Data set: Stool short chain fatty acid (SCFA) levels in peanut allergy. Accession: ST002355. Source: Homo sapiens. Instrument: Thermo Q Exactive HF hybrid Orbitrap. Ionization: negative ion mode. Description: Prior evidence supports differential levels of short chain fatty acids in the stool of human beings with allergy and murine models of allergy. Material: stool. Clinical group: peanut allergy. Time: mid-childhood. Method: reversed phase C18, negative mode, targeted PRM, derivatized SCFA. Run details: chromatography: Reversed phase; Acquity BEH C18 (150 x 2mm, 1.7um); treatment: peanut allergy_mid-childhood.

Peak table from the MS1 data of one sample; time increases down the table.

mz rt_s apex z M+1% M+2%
318.8752 446 6.4e3 - - -
177.8442 446 5.9e3 - - -
178.0663 446 5.8e3 - - -
240.9108 446 5.6e3 - - -
229.9372 447 6.2e3 - - -
387.0103 447 5.3e3 - - -
267.8871 447 5.2e3 - - -
166.0138 447 2.0e4 - - -
325.0979 447 2.0e4 - - -
210.0517 447 1.1e4 - - -
314.8510 448 6.7e3 - - -
190.9468 448 5.8e3 - - -
261.8926 448 5.3e3 - - -
155.8648 448 5.8e3 - - -
177.8649 448 5.7e3 - - -
383.1829 448 6.9e3 - - -
229.9010 448 5.7e3 - - -
199.8046 449 1.5e4 - - -
351.1314 449 1.3e4 - - -
313.0121 449 6.4e3 - - -
182.9767 449 5.5e3 - - -
359.1141 449 1.3e4 - - -
159.0655 449 6.0e3 - - -
153.0160 449 5.7e3 - - -
298.8876 449 5.6e3 - - -
289.9371 449 5.5e3 - - -
313.1085 449 2.0e4 - - -
329.0069 449 5.3e3 - - -
235.1202 449 7.5e3 - - -
243.9469 450 9.1e3 - - -
237.8975 450 5.4e3 - - -
180.8124 450 5.3e3 - - -
208.9606 450 5.3e3 - - -
235.9905 451 1.8e4 - - -
211.8305 451 6.4e3 - - -
184.8967 451 6.3e3 - - -
286.0836 451 1.9e4 - - -
319.1666 451 1.3e4 - - -
174.9969 451 8.1e3 - - -
170.9868 452 1.2e4 - - -
